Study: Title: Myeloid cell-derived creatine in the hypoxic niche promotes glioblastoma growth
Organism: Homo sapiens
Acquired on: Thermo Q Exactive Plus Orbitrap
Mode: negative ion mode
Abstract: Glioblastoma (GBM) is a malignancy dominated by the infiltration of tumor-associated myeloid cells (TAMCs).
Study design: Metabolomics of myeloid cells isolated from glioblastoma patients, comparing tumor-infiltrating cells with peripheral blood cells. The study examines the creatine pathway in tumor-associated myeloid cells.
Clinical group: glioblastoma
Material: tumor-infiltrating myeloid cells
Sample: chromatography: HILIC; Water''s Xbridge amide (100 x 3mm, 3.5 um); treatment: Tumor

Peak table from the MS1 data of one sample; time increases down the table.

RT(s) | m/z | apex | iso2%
504 | 90.045 | 1.6e4 | -
506 | 174.993 | 1.1e5 | -
506 | 119.000 | 1.0e5 | -
506 | 141.011 | 7.2e4 | -
506 | 91.031 | 6.7e4 | -
506 | 60.020 | 4.9e4 | -
506 | 139.051 | 4.9e4 | -
506 | 336.972 | 4.7e4 | -
506 | 214.950 | 3.7e4 | -
506 | 109.041 | 3.5e4 | -
506 | 159.103 | 3.4e4 | -
506 | 156.938 | 3.0e4 | -
506 | 140.972 | 3.0e4 | -
506 | 157.199 | 2.8e4 | -
506 | 141.194 | 2.6e4 | -
506 | 290.936 | 2.6e4 | -
508 | 156.998 | 1.4e5 | -
508 | 372.939 | 2.7e4 | -
510 | 119.020 | 4.4e4 | -
510 | 209.934 | 2.6e4 | -
512 | 119.049 | 5.1e4 | -
512 | 89.047 | 2.7e4 | -
512 | 121.944 | 2.1e4 | -
514 | 103.040 | 1.0e5 | -
514 | 143.054 | 3.4e4 | -
514 | 145.087 | 3.0e4 | -
516 | 156.984 | 5.9e4 | -
516 | 244.067 | 4.8e4 | -
516 | 144.030 | 2.6e4 | -
516 | 296.953 | 2.5e4 | -
516 | 283.029 | 2.4e4 | -
516 | 101.819 | 2.1e4 | -
516 | 170.046 | 1.7e4 | -
518 | 241.093 | 9.4e4 | -
518 | 136.991 | 8.8e4 | -
518 | 140.972 | 2.7e4 | -
518 | 138.020 | 2.7e4 | -
518 | 197.093 | 2.4e4 | -
518 | 165.075 | 2.3e4 | -
520 | 127.040 | 2.4e4 | -
520 | 99.009 | 2.0e4 | -
522 | 141.012 | 7.1e4 | -
522 | 110.036 | 3.5e4 | -
524 | 157.044 | 3.2e4 | -
524 | 266.079 | 2.3e4 | -
524 | 158.970 | 2.0e4 | -
526 | 135.030 | 1.2e5 | -
526 | 106.023 | 2.5e4 | -
528 | 215.033 | 1.3e5 | -
528 | 217.030 | 4.9e4 | -
528 | 226.997 | 4.7e4 | -
528 | 130.042 | 3.4e4 | -
530 | 156.998 | 1.5e5 | -
530 | 179.056 | 6.4e4 | -
530 | 166.984 | 3.0e4 | -
530 | 74.962 | 2.1e4 | -
532 | 131.035 | 1.0e5 | -
532 | 141.924 | 3.1e4 | -
532 | 214.950 | 3.0e4 | -
532 | 116.074 | 2.8e4 | -
534 | 116.929 | 3.2e4 | -
534 | 248.973 | 3.1e4 | -
534 | 120.057 | 3.0e4 | -
534 | 96.009 | 2.4e4 | -
534 | 60.030 | 2.2e4 | -
536 | 60.020 | 6.3e4 | -
536 | 209.934 | 3.4e4 | -
536 | 155.046 | 3.0e4 | -
538 | 125.043 | 3.8e4 | -
538 | 241.030 | 3.3e4 | -
538 | 165.016 | 2.7e4 | -
540 | 119.000 | 1.1e5 | -
540 | 230.923 | 3.3e4 | -
540 | 151.051 | 3.1e4 | -
540 | 335.052 | 2.8e4 | -
540 | 197.093 | 2.1e4 | -
540 | 185.118 | 2.0e4 | -
542 | 173.082 | 5.4e4 | -
542 | 256.237 | 4.9e4 | -
542 | 155.009 | 2.9e4 | -
542 | 235.954 | 2.7e4 | -
542 | 138.020 | 2.6e4 | -
544 | 134.865 | 6.8e4 | -
544 | 120.013 | 5.9e4 | -
544 | 136.863 | 4.5e4 | -
544 | 123.902 | 4.4e4 | -
544 | 121.014 | 2.4e4 | -
546 | 99.020 | 2.2e4 | -
546 | 106.041 | 2.0e4 | -
546 | 170.046 | 1.6e4 | -
550 | 156.938 | 2.7e4 | -
550 | 143.054 | 2.6e4 | -
552 | 269.249 | 2.0e4 | -
553 | 156.998 | 1.5e5 | -
553 | 115.004 | 7.2e4 | -
553 | 162.839 | 7.1e4 | -
553 | 445.187 | 2.7e4 | -
553 | 270.916 | 2.4e4 | -
553 | 288.909 | 2.3e4 | -
553 | 144.013 | 1.6e4 | -
555 | 157.051 | 4.3e4 | -
555 | 118.990 | 3.7e4 | -
555 | 82.030 | 3.6e4 | -
555 | 165.040 | 3.6e4 | -
555 | 146.966 | 3.5e4 | -
555 | 97.973 | 3.1e4 | -
555 | 123.056 | 2.6e4 | -
555 | 175.061 | 2.3e4 | -
555 | 94.039 | 2.1e4 | -
557 | 286.912 | 3.9e4 | -
557 | 154.037 | 3.3e4 | -
557 | 241.217 | 2.6e4 | -
557 | 200.973 | 2.4e4 | -
557 | 120.017 | 2.4e4 | -
557 | 143.108 | 2.3e4 | -
557 | 242.176 | 2.2e4 | -
557 | 262.955 | 2.1e4 | -
557 | 130.059 | 1.8e4 | -
559 | 119.070 | 1.1e5 | -
559 | 102.020 | 8.8e4 | -
559 | 118.898 | 7.5e4 | -
559 | 141.012 | 3.7e4 | -
559 | 119.021 | 3.4e4 | -
559 | 141.062 | 2.6e4 | -
561 | 91.031 | 6.8e4 | -
561 | 252.979 | 5.9e4 | -
561 | 197.093 | 3.2e4 | -
561 | 360.933 | 3.2e4 | -
561 | 417.026 | 3.2e4 | -
561 | 89.047 | 2.2e4 | -
561 | 376.907 | 2.2e4 | -
561 | 135.921 | 2.1e4 | -
561 | 90.046 | 1.3e4 | -
563 | 134.895 | 6.2e4 | -
563 | 128.038 | 2.8e4 | -
563 | 87.045 | 2.4e4 | -
565 | 157.006 | 7.2e4 | -
565 | 278.987 | 2.2e4 | -
565 | 232.925 | 2.2e4 | -
567 | 98.025 | 8.8e4 | -
567 | 195.051 | 3.4e4 | -
567 | 254.885 | 2.7e4 | -
569 | 103.004 | 1.3e5 | -
569 | 74.962 | 2.5e4 | -
569 | 96.922 | 2.3e4 | -
571 | 250.982 | 1.2e5 | -
571 | 119.050 | 5.0e4 | -
571 | 159.066 | 3.9e4 | -
571 | 311.169 | 3.3e4 | -
571 | 149.061 | 3.2e4 | -
571 | 144.046 | 3.0e4 | -
571 | 146.046 | 2.9e4 | -
571 | 106.041 | 2.1e4 | -
571 | 89.002 | 2.1e4 | -
571 | 60.005 | 1.8e4 | -
573 | 227.005 | 3.5e4 | -
573 | 293.029 | 2.7e4 | -
573 | 262.955 | 2.1e4 | -
575 | 126.905 | 1.2e5 | -
575 | 145.051 | 8.3e4 | -
575 | 143.992 | 5.3e4 | -
575 | 118.899 | 4.8e4 | -
575 | 118.989 | 4.0e4 | -
575 | 60.993 | 2.7e4 | -
577 | 133.014 | 3.7e4 | -
577 | 99.009 | 2.8e4 | -
577 | 257.115 | 2.7e4 | -
577 | 100.986 | 1.9e4 | -
579 | 130.062 | 1.2e5 | -
579 | 284.268 | 6.0e4 | -
579 | 96.009 | 2.6e4 | -
581 | 118.999 | 8.7e4 | -
581 | 60.020 | 7.3e4 | -
581 | 145.014 | 6.4e4 | -
581 | 119.042 | 6.0e4 | -
581 | 140.047 | 2.2e4 | -
583 | 148.044 | 8.0e4 | -
583 | 91.031 | 5.5e4 | -
583 | 215.015 | 3.2e4 | -
583 | 155.008 | 2.9e4 | -
583 | 220.996 | 2.7e4 | -
583 | 173.958 | 2.5e4 | -
583 | 185.118 | 2.3e4 | -
585 | 95.025 | 4.3e4 | -
585 | 392.938 | 4.3e4 | -
585 | 159.086 | 4.1e4 | -
585 | 269.212 | 3.6e4 | -
585 | 120.057 | 1.8e4 | -
587 | 177.041 | 6.2e4 | -
587 | 376.907 | 4.0e4 | -
589 | 314.980 | 1.3e5 | -
589 | 294.961 | 6.6e4 | -
589 | 123.902 | 4.2e4 | -
589 | 136.040 | 2.5e4 | -
591 | 157.043 | 1.4e5 | -
591 | 156.783 | 1.0e5 | -
591 | 157.060 | 6.8e4 | -
591 | 187.002 | 4.8e4 | -
591 | 194.947 | 3.4e4 | -
593 | 156.939 | 1.4e5 | -
